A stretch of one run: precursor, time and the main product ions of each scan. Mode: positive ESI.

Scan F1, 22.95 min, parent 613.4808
    [613.485, 100]
    [131.083, 34]
    [173.132, 32]
    [133.100, 28]
    [89.060, 26]
    [119.085, 23]
    [97.065, 20]
    [133.088, 19]
    [45.035, 18]
    [81.069, 17]

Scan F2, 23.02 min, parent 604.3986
    [547.234, 100]
    [519.241, 82]
    [579.258, 82]
    [604.398, 66]
    [322.107, 50]
    [474.206, 44]
    [446.213, 37]
    [491.204, 29]
    [473.191, 23]
    [475.218, 22]

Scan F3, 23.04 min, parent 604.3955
    [604.400, 100]
    [547.232, 90]
    [322.108, 77]
    [519.240, 67]
    [579.266, 61]
    [323.106, 30]
    [474.200, 27]
    [491.208, 26]
    [446.208, 26]
    [475.203, 21]

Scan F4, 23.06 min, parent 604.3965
    [604.399, 100]
    [579.263, 58]
    [322.109, 53]
    [547.232, 45]
    [519.237, 35]
    [474.201, 26]
    [473.191, 24]
    [323.109, 22]
    [173.054, 12]
    [476.224, 12]

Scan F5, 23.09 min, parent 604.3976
    [322.105, 100]
    [604.399, 75]
    [547.240, 47]
    [579.253, 25]
    [473.190, 23]
    [137.057, 20]
    [519.242, 20]
    [323.112, 19]
    [474.207, 16]
    [91.057, 14]

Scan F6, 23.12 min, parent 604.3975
    [604.401, 100]
    [322.106, 100]
    [323.111, 25]
    [519.250, 19]
    [188.073, 14]
    [195.216, 12]
    [321.877, 11]
    [587.387, 10]
    [79.054, 10]
    [231.128, 9]

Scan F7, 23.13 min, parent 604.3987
    [322.109, 100]
    [604.403, 97]
    [323.110, 25]
    [547.237, 23]
    [97.100, 19]
    [473.195, 17]
    [519.242, 15]
    [308.094, 10]
    [474.207, 9]
    [137.060, 8]

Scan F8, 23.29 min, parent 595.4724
    [595.476, 100]
    [83.084, 28]
    [109.099, 26]
    [119.086, 21]
    [173.132, 18]
    [151.078, 16]
    [93.069, 14]
    [117.069, 13]
    [521.443, 13]
    [163.150, 12]

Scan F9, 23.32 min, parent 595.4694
    [595.478, 100]
    [143.084, 15]
    [155.087, 15]
    [119.087, 14]
    [165.129, 13]
    [185.132, 12]
    [483.366, 12]
    [69.069, 12]
    [123.080, 12]
    [95.946, 11]

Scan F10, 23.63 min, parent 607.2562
    [607.256, 100]
    [547.239, 70]
    [519.248, 36]
    [475.209, 23]
    [474.211, 21]
    [548.243, 20]
    [520.236, 12]
    [117.089, 12]
    [445.696, 11]
    [88.072, 11]

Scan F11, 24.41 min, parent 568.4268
    [568.431, 100]
    [145.101, 41]
    [476.363, 41]
    [197.131, 37]
    [133.102, 37]
    [157.101, 26]
    [144.094, 24]
    [105.069, 23]
    [169.101, 22]
    [183.115, 22]

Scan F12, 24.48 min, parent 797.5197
    [797.519, 100]
    [519.290, 67]
    [520.296, 20]
    [91.036, 12]
    [261.218, 12]
    [615.498, 8]
    [119.083, 8]
    [243.082, 8]
    [173.158, 7]
    [738.544, 7]

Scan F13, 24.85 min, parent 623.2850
    [623.290, 100]
    [533.249, 28]
    [563.272, 25]
    [606.282, 18]
    [605.276, 16]
    [463.224, 15]
    [335.153, 14]
    [446.213, 13]
    [521.215, 13]
    [111.039, 12]

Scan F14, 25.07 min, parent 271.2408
    [137.132, 100]
    [133.101, 79]
    [105.070, 75]
    [95.086, 72]
    [69.070, 61]
    [109.101, 56]
    [271.243, 54]
    [81.069, 52]
    [57.070, 50]
    [147.118, 40]

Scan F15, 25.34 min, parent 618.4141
    [618.418, 100]
    [561.251, 82]
    [336.121, 59]
    [533.256, 53]
    [593.277, 21]
    [475.209, 15]
    [151.076, 15]
    [589.250, 13]
    [474.207, 11]
    [337.129, 10]

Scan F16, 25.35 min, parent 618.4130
    [561.250, 100]
    [618.416, 67]
    [336.122, 65]
    [533.254, 61]
    [593.277, 27]
    [475.213, 19]
    [447.220, 17]
    [474.204, 15]
    [446.208, 15]
    [164.069, 11]

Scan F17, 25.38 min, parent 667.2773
    [667.274, 100]
    [580.270, 61]
    [493.226, 27]
    [565.249, 24]
    [581.260, 24]
    [579.269, 22]
    [552.269, 17]
    [575.216, 16]
    [551.261, 14]
    [635.234, 13]

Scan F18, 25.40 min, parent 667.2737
    [667.279, 100]
    [580.270, 70]
    [493.221, 49]
    [579.266, 40]
    [565.246, 22]
    [607.253, 22]
    [521.252, 21]
    [494.228, 19]
    [581.271, 17]
    [575.242, 16]

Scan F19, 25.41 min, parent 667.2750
    [667.278, 100]
    [580.265, 45]
    [565.242, 22]
    [493.224, 20]
    [581.272, 18]
    [494.228, 15]
    [579.254, 14]
    [575.230, 13]
    [428.165, 10]
    [521.256, 9]

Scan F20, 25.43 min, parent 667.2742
    [667.277, 100]
    [580.269, 68]
    [607.251, 25]
    [581.268, 24]
    [565.241, 21]
    [493.223, 20]
    [505.187, 16]
    [575.228, 16]
    [579.262, 16]
    [608.261, 13]

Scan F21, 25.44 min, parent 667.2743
    [667.275, 100]
    [580.268, 64]
    [581.271, 27]
    [493.226, 22]
    [565.246, 21]
    [607.256, 17]
    [494.229, 15]
    [579.256, 14]
    [521.256, 13]
    [576.234, 11]

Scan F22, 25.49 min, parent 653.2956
    [653.299, 100]
    [593.286, 37]
    [580.265, 28]
    [493.219, 27]
    [581.278, 27]
    [594.270, 22]
    [552.279, 15]
    [81.071, 15]
    [465.221, 14]
    [494.215, 14]

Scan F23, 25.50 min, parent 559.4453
    [113.107, 100]
    [114.111, 15]
    [177.056, 12]
    [149.133, 3]
    [98.991, 3]
    [97.065, 2]
    [146.099, 2]
    [115.117, 2]
    [177.090, 2]
    [147.115, 2]

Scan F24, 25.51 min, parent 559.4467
    [113.107, 100]
    [177.054, 16]
    [114.110, 14]
    [113.138, 4]
    [109.103, 4]
    [178.061, 4]
    [70.022, 3]
    [70.068, 3]
    [113.070, 3]
    [195.065, 3]

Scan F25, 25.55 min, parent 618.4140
    [618.417, 100]
    [336.122, 57]
    [561.247, 39]
    [533.255, 20]
    [337.127, 19]
    [593.273, 18]
    [151.077, 12]
    [447.215, 12]
    [322.108, 11]
    [474.207, 11]

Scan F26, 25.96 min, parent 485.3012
    [485.302, 100]
    [203.011, 12]
    [157.099, 11]
    [45.034, 11]
    [165.033, 10]
    [277.124, 10]
    [359.156, 9]
    [89.059, 9]
    [200.962, 9]
    [71.086, 8]

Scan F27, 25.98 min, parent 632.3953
    [632.395, 100]
    [336.122, 94]
    [337.126, 37]
    [151.076, 18]
    [93.069, 17]
    [166.084, 15]
    [119.087, 12]
    [323.124, 12]
    [522.429, 11]
    [338.124, 10]

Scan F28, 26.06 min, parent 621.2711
    [621.272, 100]
    [561.248, 60]
    [593.270, 25]
    [562.249, 20]
    [533.257, 17]
    [477.227, 16]
    [475.202, 15]
    [594.288, 15]
    [81.074, 11]
    [137.057, 11]

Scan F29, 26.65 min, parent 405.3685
    [405.372, 100]
    [121.101, 30]
    [109.064, 29]
    [67.054, 27]
    [133.104, 24]
    [137.061, 23]
    [139.073, 23]
    [95.083, 20]
    [149.131, 18]
    [190.172, 17]

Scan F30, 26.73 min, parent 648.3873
    [336.121, 100]
    [648.392, 35]
    [337.130, 29]
    [200.068, 25]
    [630.381, 14]
    [173.057, 12]
    [318.118, 10]
    [187.076, 9]
    [324.129, 9]
    [634.317, 8]

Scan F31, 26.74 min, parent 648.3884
    [336.123, 100]
    [648.388, 37]
    [337.123, 23]
    [200.072, 16]
    [81.068, 9]
    [107.089, 8]
    [630.381, 7]
    [195.076, 7]
    [175.072, 7]
    [268.125, 7]

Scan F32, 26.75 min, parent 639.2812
    [639.282, 100]
    [551.265, 30]
    [437.234, 16]
    [465.232, 15]
    [519.241, 12]
    [451.208, 10]
    [593.280, 9]
    [637.277, 8]
    [438.239, 8]
    [552.276, 8]

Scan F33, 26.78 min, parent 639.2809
    [639.285, 100]
    [551.268, 32]
    [451.214, 23]
    [438.242, 18]
    [423.218, 12]
    [593.279, 12]
    [580.271, 11]
    [552.273, 10]
    [519.241, 10]
    [520.230, 10]

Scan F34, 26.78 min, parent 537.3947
    [537.397, 100]
    [281.048, 28]
    [147.065, 17]
    [282.280, 14]
    [149.043, 12]
    [133.071, 12]
    [282.053, 11]
    [417.052, 10]
    [234.229, 9]
    [299.303, 9]

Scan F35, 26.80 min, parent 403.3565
    [93.071, 100]
    [69.071, 78]
    [67.054, 75]
    [143.084, 72]
    [150.138, 70]
    [81.070, 68]
    [95.086, 68]
    [112.996, 65]
    [91.054, 64]
    [77.041, 50]

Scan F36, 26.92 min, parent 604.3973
    [322.106, 100]
    [604.397, 66]
    [323.109, 18]
    [586.395, 16]
    [200.071, 15]
    [349.230, 13]
    [114.952, 11]
    [547.266, 11]
    [170.093, 10]
    [294.115, 10]

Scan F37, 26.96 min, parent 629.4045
    [629.402, 100]
    [281.053, 15]
    [371.095, 13]
    [46.064, 10]
    [228.203, 9]
    [89.059, 9]
    [373.109, 8]
    [125.098, 8]
    [223.121, 8]
    [268.994, 8]

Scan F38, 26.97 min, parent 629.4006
    [629.399, 100]
    [355.069, 25]
    [223.062, 19]
    [281.053, 14]
    [227.036, 13]
    [372.109, 13]
    [429.095, 12]
    [224.115, 11]
    [225.038, 11]
    [585.526, 11]

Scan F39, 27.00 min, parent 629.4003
    [629.403, 100]
    [373.104, 7]
    [371.093, 5]
    [89.060, 4]
    [207.006, 4]
    [355.085, 4]
    [337.124, 4]
    [80.048, 4]
    [131.049, 4]
    [445.126, 4]

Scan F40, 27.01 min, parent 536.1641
    [281.050, 100]
    [299.061, 50]
    [147.065, 44]
    [503.108, 42]
    [73.046, 22]
    [149.045, 20]
    [504.113, 17]
    [415.034, 16]
    [207.032, 14]
    [221.086, 13]

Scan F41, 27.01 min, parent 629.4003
    [629.402, 100]
    [372.096, 8]
    [336.121, 8]
    [85.100, 7]
    [167.057, 7]
    [371.097, 7]
    [281.052, 6]
    [224.058, 6]
    [207.030, 6]
    [69.069, 5]

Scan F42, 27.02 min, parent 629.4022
    [629.403, 100]
    [371.102, 8]
    [372.097, 7]
    [59.059, 6]
    [89.060, 6]
    [159.118, 5]
    [407.278, 5]
    [175.150, 5]
    [133.091, 5]
    [134.061, 5]

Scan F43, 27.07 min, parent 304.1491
    [237.120, 100]
    [244.127, 34]
    [200.081, 16]
    [208.098, 16]
    [258.125, 11]
    [238.124, 11]
    [193.076, 10]
    [194.082, 8]
    [274.134, 7]
    [207.092, 7]

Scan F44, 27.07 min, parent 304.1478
    [237.120, 100]
    [244.127, 32]
    [238.122, 12]
    [274.135, 11]
    [258.126, 8]
    [193.075, 7]
    [201.091, 6]
    [194.081, 5]
    [207.093, 5]
    [187.088, 5]

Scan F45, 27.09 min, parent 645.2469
    [645.245, 100]
    [89.062, 16]
    [336.122, 15]
    [128.150, 12]
    [241.180, 12]
    [643.465, 11]
    [229.142, 10]
    [79.050, 9]
    [259.204, 8]
    [334.108, 8]

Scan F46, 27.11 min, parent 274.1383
    [237.121, 100]
    [179.072, 18]
    [206.084, 16]
    [215.087, 16]
    [222.096, 16]
    [152.046, 15]
    [103.041, 15]
    [186.065, 13]
    [177.059, 13]
    [237.293, 13]

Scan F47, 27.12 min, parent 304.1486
    [237.120, 100]
    [244.127, 27]
    [200.083, 12]
    [208.098, 10]
    [201.090, 8]
    [207.091, 8]
    [258.124, 8]
    [193.074, 7]
    [238.121, 5]
    [194.084, 4]

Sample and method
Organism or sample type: Nepenthes x ventrata
MS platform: Bruker Daltonics maXis series
Study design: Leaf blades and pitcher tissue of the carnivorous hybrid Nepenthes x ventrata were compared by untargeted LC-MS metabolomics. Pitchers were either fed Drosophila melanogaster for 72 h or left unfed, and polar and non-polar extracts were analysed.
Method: concentrated injection, positive mode
Material: leaf blade
Extract: polar (methanol buffer)
Treatment: fed Drosophila melanogaster
Time: 72 h
Study: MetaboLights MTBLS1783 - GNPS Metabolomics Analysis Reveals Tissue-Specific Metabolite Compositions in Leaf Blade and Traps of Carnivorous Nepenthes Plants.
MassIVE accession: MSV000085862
